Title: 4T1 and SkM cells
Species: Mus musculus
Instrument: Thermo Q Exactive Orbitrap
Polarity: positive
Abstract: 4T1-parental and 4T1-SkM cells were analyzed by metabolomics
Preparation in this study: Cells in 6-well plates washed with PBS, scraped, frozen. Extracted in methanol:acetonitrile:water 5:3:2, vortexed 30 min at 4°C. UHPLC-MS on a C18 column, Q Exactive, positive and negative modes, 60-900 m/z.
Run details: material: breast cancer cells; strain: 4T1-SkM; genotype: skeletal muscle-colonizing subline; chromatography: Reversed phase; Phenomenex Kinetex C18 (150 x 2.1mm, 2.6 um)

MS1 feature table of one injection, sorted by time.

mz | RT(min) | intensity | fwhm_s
199.991 | 2.78 | 2.9e3 | 14
112.519 | 2.78 | 2.8e3 | 3
206.886 | 2.78 | 2.6e3 | 8
98.079 | 2.78 | 2.5e3 | 13
354.932 | 2.78 | 2.4e3 | 6
526.431 | 2.78 | 2.3e3 | 6
112.051 | 2.78 | 2.0e3 | 7
99.092 | 2.78 | 1.7e3 | 13
528.308 | 2.79 | 2.4e4 | 5
256.263 | 2.79 | 2.1e4 | 2
136.112 | 2.79 | 1.7e4 | 30
242.925 | 2.79 | 1.4e4 | 4
164.143 | 2.79 | 9.8e3 | 9
310.913 | 2.79 | 5.5e3 | 2
273.167 | 2.79 | 5.4e3 | 5
540.446 | 2.79 | 4.5e3 | 8
584.472 | 2.79 | 3.9e3 | 5
134.096 | 2.79 | 3.7e3 | 23
218.108 | 2.79 | 3.1e3 | 5
328.167 | 2.79 | 3.0e3 | 7
119.090 | 2.79 | 2.8e3 | 5
550.289 | 2.79 | 2.4e3 | 7
307.188 | 2.79 | 2.4e3 | 3
244.227 | 2.79 | 2.4e3 | 7
85.076 | 2.79 | 2.3e3 | 16
85.048 | 2.79 | 2.2e3 | 4
355.322 | 2.79 | 2.1e3 | 3
453.343 | 2.79 | 2.1e3 | 3
124.039 | 2.79 | 2.1e3 | 13
160.133 | 2.79 | 1.7e3 | 8
289.162 | 2.79 | 1.7e3 | 4
271.151 | 2.79 | 1.6e3 | 4
192.138 | 2.80 | 2.0e3 | 11
87.092 | 2.80 | 1.9e3 | 8
255.231 | 2.80 | 1.8e3 | 4
282.279 | 2.81 | 2.2e4 | 3
419.315 | 2.81 | 2.9e3 | 8
112.519 | 2.81 | 2.3e3 | 5
194.139 | 2.81 | 2.1e3 | 3
108.949 | 2.81 | 2.1e3 | 7
294.939 | 2.81 | 2.0e3 | 19
152.017 | 2.81 | 1.7e3 | 26
123.055 | 2.82 | 7.0e3 | 28
146.118 | 2.82 | 6.5e3 | 30
217.985 | 2.82 | 1.6e3 | 11
115.123 | 2.83 | 1.9e3 | 31
250.159 | 2.83 | 1.6e3 | 4
353.120 | 2.83 | 1.6e3 | 3
666.603 | 2.83 | 1.6e3 | 4
130.522 | 2.83 | 2.1e3 | 3
155.154 | 2.84 | 7.1e3 | 6
281.165 | 2.84 | 6.9e3 | 5
496.420 | 2.84 | 5.0e3 | 5
457.349 | 2.84 | 4.4e3 | 5
478.292 | 2.84 | 4.1e3 | 6
90.507 | 2.85 | 5.0e3 | 5
133.033 | 2.85 | 4.8e3 | 3
452.394 | 2.85 | 4.2e3 | 5
326.886 | 2.85 | 4.1e3 | 9
254.190 | 2.85 | 3.2e3 | 40
178.159 | 2.85 | 3.1e3 | 7
321.146 | 2.85 | 2.9e3 | 32
127.123 | 2.85 | 2.7e3 | 4
435.367 | 2.85 | 2.6e3 | 8
253.178 | 2.85 | 2.2e3 | 16
750.542 | 2.85 | 2.1e3 | 3
307.167 | 2.85 | 2.1e3 | 17
813.619 | 2.85 | 1.9e3 | 3
169.170 | 2.85 | 1.8e3 | 12
225.992 | 2.85 | 1.7e3 | 13
408.368 | 2.86 | 3.3e3 | 6
151.087 | 2.86 | 1.7e3 | 4
747.607 | 2.86 | 1.6e3 | 3
391.341 | 2.87 | 8.4e3 | 3
233.078 | 2.87 | 7.9e3 | 9
106.086 | 2.87 | 2.6e3 | 28
145.170 | 2.87 | 2.1e3 | 14
194.139 | 2.87 | 1.6e3 | 3
366.373 | 2.88 | 2.4e4 | 4
88.112 | 2.88 | 1.9e4 | 6
768.553 | 2.88 | 6.4e3 | 20
413.323 | 2.88 | 5.7e3 | 3
256.152 | 2.88 | 3.2e3 | 14
215.089 | 2.88 | 2.9e3 | 11
171.186 | 2.88 | 2.6e3 | 25
145.979 | 2.88 | 2.2e3 | 4
112.519 | 2.88 | 2.1e3 | 6
429.318 | 2.88 | 2.1e3 | 3
188.129 | 2.88 | 1.8e3 | 3
152.057 | 2.88 | 1.8e3 | 14
106.052 | 2.88 | 1.8e3 | 11
663.453 | 2.88 | 1.7e3 | 5
85.061 | 2.88 | 1.6e3 | 4
393.206 | 2.89 | 1.2e4 | 3
209.154 | 2.89 | 5.6e3 | 4
369.298 | 2.89 | 2.2e3 | 8
399.308 | 2.89 | 1.7e3 | 6
132.534 | 2.89 | 1.7e3 | 3
159.028 | 2.89 | 3.0e3 | 17
202.086 | 2.89 | 2.9e3 | 14
